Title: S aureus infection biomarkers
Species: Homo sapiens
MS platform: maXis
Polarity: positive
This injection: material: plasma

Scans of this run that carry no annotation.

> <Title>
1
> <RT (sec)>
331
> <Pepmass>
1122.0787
mz | Relative intensity
120.079 | 34
129.101 | 12
136.074 | 37
147.075 | 19
248.124 | 50
270.146 | 17
398.201 | 14
416.215 | 100
417.213 | 21
440.215 | 22

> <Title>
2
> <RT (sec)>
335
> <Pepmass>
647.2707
mz | Relative intensity
190.086 | 7
205.096 | 6
255.113 | 9
299.136 | 100
300.141 | 19
301.120 | 7
327.132 | 10
441.165 | 7
443.174 | 8
647.266 | 22

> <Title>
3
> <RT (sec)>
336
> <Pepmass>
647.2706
mz | Relative intensity
190.087 | 5
205.098 | 6
255.111 | 10
299.140 | 100
300.143 | 13
301.119 | 10
327.137 | 9
441.165 | 9
443.185 | 8
647.271 | 16

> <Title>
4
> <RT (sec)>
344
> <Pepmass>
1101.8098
mz | Relative intensity
120.078 | 38
129.100 | 16
136.075 | 32
248.124 | 67
270.140 | 19
398.202 | 25
416.215 | 100
417.216 | 30
437.178 | 15
440.211 | 28

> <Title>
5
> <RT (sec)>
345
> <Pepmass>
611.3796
mz | Relative intensity
180.101 | 48
181.102 | 7
194.117 | 100
195.121 | 16
196.129 | 3
285.012 | 3
299.139 | 3
311.141 | 4
319.199 | 5
437.200 | 4

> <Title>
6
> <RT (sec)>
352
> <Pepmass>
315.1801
mz | Relative intensity
95.047 | 5
97.027 | 9
111.043 | 7
124.990 | 3
125.022 | 100
126.025 | 11
139.037 | 11
167.034 | 25
168.038 | 4
169.051 | 3

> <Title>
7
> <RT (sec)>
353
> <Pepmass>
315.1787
mz | Relative intensity
97.027 | 13
98.987 | 6
125.021 | 100
126.025 | 18
139.038 | 12
141.055 | 10
152.970 | 9
153.019 | 12
167.033 | 37
241.052 | 6

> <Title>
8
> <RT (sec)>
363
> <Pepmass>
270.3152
mz | Relative intensity
156.171 | 6
158.189 | 52
207.036 | 5
270.316 | 100

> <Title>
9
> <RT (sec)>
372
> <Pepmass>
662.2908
mz | Relative intensity
190.086 | 9
205.097 | 7
255.112 | 16
283.103 | 10
300.145 | 9
313.154 | 100
314.157 | 19
341.150 | 12
455.184 | 8
457.193 | 11

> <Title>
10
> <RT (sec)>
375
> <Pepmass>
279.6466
mz | Relative intensity
112.992 | 15
124.999 | 32
136.928 | 41
154.940 | 24
172.949 | 24
184.071 | 100
190.961 | 23
216.975 | 36
228.977 | 16
240.097 | 29

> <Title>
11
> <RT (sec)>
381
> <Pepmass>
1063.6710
mz | Relative intensity
104.106 | 24
184.072 | 46
483.246 | 6
502.328 | 6
520.339 | 100
521.341 | 26
542.322 | 14
544.339 | 97
545.342 | 27
1063.672 | 14

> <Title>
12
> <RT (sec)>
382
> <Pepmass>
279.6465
mz | Relative intensity
104.106 | 44
125.000 | 29
131.001 | 26
136.930 | 27
172.951 | 34
184.072 | 100
190.962 | 40
198.965 | 41
216.979 | 68
228.978 | 25

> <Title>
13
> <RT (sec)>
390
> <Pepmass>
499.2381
mz | Relative intensity
184.073 | 54
238.102 | 18
306.128 | 8
320.144 | 29
338.154 | 79
339.157 | 17
380.201 | 100
381.204 | 25
406.180 | 53
407.183 | 14

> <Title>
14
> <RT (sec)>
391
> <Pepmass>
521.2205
mz | Relative intensity
86.098 | 4
104.103 | 6
125.002 | 3
146.981 | 3
184.072 | 100
185.077 | 10
258.111 | 4
313.278 | 4
428.168 | 6
521.220 | 50

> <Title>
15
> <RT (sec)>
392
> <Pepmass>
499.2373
mz | Relative intensity
104.106 | 10
124.999 | 7
184.073 | 100
185.074 | 11
320.145 | 9
338.154 | 28
380.202 | 32
381.205 | 10
406.180 | 14
407.185 | 8

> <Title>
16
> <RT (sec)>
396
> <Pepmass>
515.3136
mz | Relative intensity
104.106 | 55
146.980 | 13
184.070 | 10
198.967 | 3
216.976 | 7
313.274 | 22
459.247 | 100
460.257 | 3
478.267 | 3
478.320 | 8

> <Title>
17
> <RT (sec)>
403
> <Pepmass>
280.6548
mz | Relative intensity
104.105 | 30
112.989 | 18
124.999 | 27
130.999 | 16
136.930 | 25
154.941 | 18
184.072 | 100
190.961 | 26
198.968 | 19
216.977 | 33

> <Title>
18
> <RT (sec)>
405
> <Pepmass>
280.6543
mz | Relative intensity
104.105 | 40
124.999 | 13
136.928 | 16
162.947 | 16
172.951 | 26
184.073 | 100
190.962 | 37
198.965 | 16
216.978 | 32
228.979 | 13

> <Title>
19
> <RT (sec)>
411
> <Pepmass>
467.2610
mz | Relative intensity
125.000 | 9
184.076 | 13
292.299 | 26
293.302 | 7
367.192 | 15
368.196 | 7
369.204 | 8
411.193 | 14
465.259 | 20
467.262 | 100

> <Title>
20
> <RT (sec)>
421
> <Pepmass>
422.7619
mz | Relative intensity
86.096 | 7
125.002 | 16
163.013 | 19
184.071 | 28
255.110 | 7
343.189 | 27
361.202 | 8
367.194 | 100
368.194 | 15
369.202 | 7

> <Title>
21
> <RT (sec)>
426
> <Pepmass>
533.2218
mz | Relative intensity
133.090 | 3
184.073 | 11
258.042 | 4
337.194 | 3
353.176 | 3
367.194 | 7
395.221 | 6
396.223 | 4
478.334 | 3
533.222 | 100

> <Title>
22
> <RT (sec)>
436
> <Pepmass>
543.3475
mz | Relative intensity
104.106 | 50
146.981 | 19
184.074 | 11
299.063 | 7
341.303 | 35
366.180 | 7
408.228 | 15
487.277 | 100
488.284 | 6
506.361 | 8

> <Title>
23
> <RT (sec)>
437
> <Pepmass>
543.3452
mz | Relative intensity
104.107 | 35
129.092 | 7
146.980 | 17
184.074 | 18
299.058 | 10
320.144 | 10
341.306 | 22
408.233 | 23
487.277 | 100
488.282 | 9

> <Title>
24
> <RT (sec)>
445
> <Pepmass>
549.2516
mz | Relative intensity
104.108 | 25
125.000 | 15
184.075 | 62
185.074 | 5
341.311 | 4
367.192 | 11
478.337 | 8
487.278 | 8
549.251 | 100

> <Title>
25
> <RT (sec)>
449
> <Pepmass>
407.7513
mz | Relative intensity
86.098 | 23
125.001 | 32
163.017 | 25
166.060 | 16
181.020 | 13
184.074 | 100
262.253 | 29
331.214 | 11
334.170 | 15
337.166 | 14

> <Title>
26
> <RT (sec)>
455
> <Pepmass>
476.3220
mz | Relative intensity
121.062 | 16
149.058 | 41
151.075 | 20
167.072 | 28
195.064 | 100
209.081 | 35
223.059 | 81
227.092 | 16
251.122 | 16
255.084 | 28

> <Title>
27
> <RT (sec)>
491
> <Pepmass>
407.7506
mz | Relative intensity
163.017 | 41
174.990 | 11
181.022 | 11
184.073 | 100
185.010 | 15
189.006 | 22
191.001 | 11
203.021 | 15
262.253 | 10
264.269 | 12

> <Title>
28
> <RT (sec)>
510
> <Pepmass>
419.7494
mz | Relative intensity
124.999 | 36
140.983 | 21
155.002 | 17
163.014 | 53
169.015 | 23
174.994 | 23
184.072 | 100
185.010 | 19
189.005 | 15
358.168 | 26

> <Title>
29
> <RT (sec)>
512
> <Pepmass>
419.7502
mz | Relative intensity
125.000 | 48
130.996 | 20
140.982 | 16
163.014 | 72
166.997 | 19
174.989 | 16
184.072 | 100
185.011 | 17
189.005 | 18
211.028 | 20

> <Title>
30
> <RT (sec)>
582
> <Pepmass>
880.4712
mz | Relative intensity
104.108 | 5
145.068 | 6
184.074 | 61
185.077 | 6
195.051 | 9
235.102 | 4
303.985 | 8
305.980 | 100
306.983 | 13
880.476 | 17

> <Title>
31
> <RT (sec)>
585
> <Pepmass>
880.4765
mz | Relative intensity
104.108 | 6
145.067 | 4
184.074 | 53
186.070 | 3
303.987 | 4
305.981 | 100
306.981 | 24
307.973 | 6
611.472 | 3
880.483 | 21

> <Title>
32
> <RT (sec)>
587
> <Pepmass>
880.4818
mz | Relative intensity
104.106 | 7
146.981 | 6
184.072 | 34
191.070 | 5
289.984 | 4
303.986 | 5
305.980 | 100
306.978 | 21
307.979 | 4
880.474 | 19

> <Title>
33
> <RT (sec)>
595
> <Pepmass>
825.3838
mz | Relative intensity
133.083 | 8
145.065 | 8
147.048 | 30
177.111 | 13
184.074 | 100
191.081 | 12
221.132 | 7
225.043 | 7
569.306 | 6
825.373 | 25

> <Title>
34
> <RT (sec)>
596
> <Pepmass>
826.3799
mz | Relative intensity
146.981 | 13
147.047 | 27
177.112 | 20
184.073 | 100
189.090 | 15
221.142 | 9
525.288 | 10
569.311 | 9
647.507 | 16
826.379 | 38

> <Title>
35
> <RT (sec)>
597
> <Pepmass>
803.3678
mz | Relative intensity
146.981 | 26
147.044 | 9
184.072 | 100
191.070 | 9
502.324 | 9
601.514 | 10
621.487 | 10
623.516 | 15
747.488 | 9
803.360 | 18

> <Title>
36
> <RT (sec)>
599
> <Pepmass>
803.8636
mz | Relative intensity
124.997 | 4
146.981 | 24
184.072 | 100
441.245 | 4
601.513 | 5
621.482 | 9
622.493 | 5
623.506 | 8
624.499 | 4
747.496 | 12

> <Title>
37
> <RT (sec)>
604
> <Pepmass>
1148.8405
mz | Relative intensity
146.982 | 12
147.047 | 5
184.072 | 100
597.488 | 7
721.468 | 9
758.572 | 17
759.581 | 11
780.557 | 21
781.559 | 10
782.562 | 6

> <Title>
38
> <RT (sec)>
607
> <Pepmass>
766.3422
mz | Relative intensity
133.085 | 5
146.981 | 11
177.112 | 4
184.073 | 100
185.074 | 12
186.074 | 5
575.518 | 6
597.490 | 4
763.547 | 4
766.335 | 4

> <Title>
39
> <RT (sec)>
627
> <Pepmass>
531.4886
mz | Relative intensity
531.348 | 6
531.486 | 100

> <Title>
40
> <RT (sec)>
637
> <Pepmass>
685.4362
mz | Relative intensity
373.193 | 3
685.434 | 100

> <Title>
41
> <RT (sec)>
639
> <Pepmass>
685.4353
mz | Relative intensity
347.294 | 1
685.435 | 100

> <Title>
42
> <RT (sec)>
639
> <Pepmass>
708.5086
mz | Relative intensity
439.204 | 27
495.266 | 100
496.269 | 29
551.328 | 91
552.337 | 31
553.335 | 8
607.389 | 83
608.386 | 21
663.452 | 51
664.456 | 17

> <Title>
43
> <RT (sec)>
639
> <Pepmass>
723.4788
mz | Relative intensity
495.263 | 56
496.271 | 17
551.325 | 47
552.332 | 21
607.393 | 35
608.390 | 13
663.456 | 18
664.463 | 13
685.434 | 100
686.441 | 21

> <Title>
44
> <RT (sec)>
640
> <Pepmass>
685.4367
mz | Relative intensity
496.279 | 1
685.433 | 100

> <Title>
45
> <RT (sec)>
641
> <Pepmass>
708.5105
mz | Relative intensity
439.202 | 23
495.264 | 97
496.269 | 23
551.327 | 100
552.331 | 35
553.330 | 8
607.395 | 85
608.396 | 36
663.454 | 43
664.457 | 28

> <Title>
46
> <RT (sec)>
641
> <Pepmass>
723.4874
mz | Relative intensity
439.201 | 12
495.263 | 58
496.265 | 16
551.325 | 54
552.327 | 22
607.386 | 38
608.393 | 20
663.453 | 19
685.432 | 100
686.432 | 25

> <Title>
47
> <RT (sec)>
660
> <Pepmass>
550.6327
mz | Relative intensity
175.034 | 21
298.344 | 100

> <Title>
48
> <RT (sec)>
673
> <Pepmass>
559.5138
mz | Relative intensity
559.219 | 2
559.374 | 3
559.418 | 4
559.520 | 100

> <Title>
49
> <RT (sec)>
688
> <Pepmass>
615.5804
mz | Relative intensity
184.069 | 2
334.134 | 2
559.524 | 2
615.577 | 100

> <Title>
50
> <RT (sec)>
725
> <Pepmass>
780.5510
mz | Relative intensity
146.981 | 100
184.072 | 50
575.501 | 32
576.500 | 14
597.486 | 68
598.485 | 23
599.495 | 6
721.476 | 41
722.481 | 21
780.553 | 52

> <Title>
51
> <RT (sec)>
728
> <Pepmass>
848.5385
mz | Relative intensity
146.980 | 59
184.073 | 12
575.501 | 20
597.486 | 55
598.489 | 19
721.478 | 53
722.483 | 21
780.551 | 100
781.553 | 47
782.554 | 14

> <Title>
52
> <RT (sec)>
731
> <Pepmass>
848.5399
mz | Relative intensity
146.980 | 27
184.073 | 100
478.329 | 24
502.328 | 40
575.504 | 29
597.485 | 27
598.483 | 15
721.471 | 21
780.553 | 29
781.559 | 14

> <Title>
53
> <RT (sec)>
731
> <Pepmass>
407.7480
mz | Relative intensity
86.096 | 21
124.999 | 47
163.014 | 91
170.995 | 23
174.990 | 40
181.025 | 26
184.073 | 100
185.009 | 30
189.005 | 49
335.166 | 41

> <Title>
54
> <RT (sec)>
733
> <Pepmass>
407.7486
mz | Relative intensity
86.096 | 29
124.999 | 58
163.015 | 100
174.989 | 33
181.026 | 30
184.073 | 99
185.009 | 28
189.005 | 58
333.150 | 32
335.165 | 65

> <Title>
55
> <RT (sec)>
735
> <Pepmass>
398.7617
mz | Relative intensity
124.998 | 11
163.015 | 19
184.072 | 11
313.204 | 9
319.194 | 41
320.198 | 7
331.214 | 12
337.204 | 100
338.207 | 22
355.215 | 6

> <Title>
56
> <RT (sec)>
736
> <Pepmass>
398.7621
mz | Relative intensity
124.998 | 12
163.015 | 18
184.073 | 9
313.202 | 8
319.192 | 35
320.198 | 6
331.214 | 12
337.204 | 100
338.208 | 20
355.216 | 5

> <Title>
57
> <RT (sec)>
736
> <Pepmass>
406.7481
mz | Relative intensity
124.999 | 33
163.015 | 67
184.072 | 35
255.067 | 17
331.134 | 23
333.149 | 49
334.161 | 14
335.166 | 100
336.172 | 16
351.160 | 15

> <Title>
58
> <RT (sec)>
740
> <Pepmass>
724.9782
mz | Relative intensity
582.020 | 11
602.022 | 9
681.953 | 13
683.949 | 28
685.949 | 12
701.964 | 100
702.954 | 13
703.960 | 42
711.959 | 14
713.957 | 8

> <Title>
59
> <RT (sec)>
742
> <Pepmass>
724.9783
mz | Relative intensity
582.015 | 13
681.960 | 20
683.950 | 27
685.951 | 7
701.962 | 100
702.969 | 12
703.962 | 42
711.956 | 20
713.956 | 12
724.980 | 6
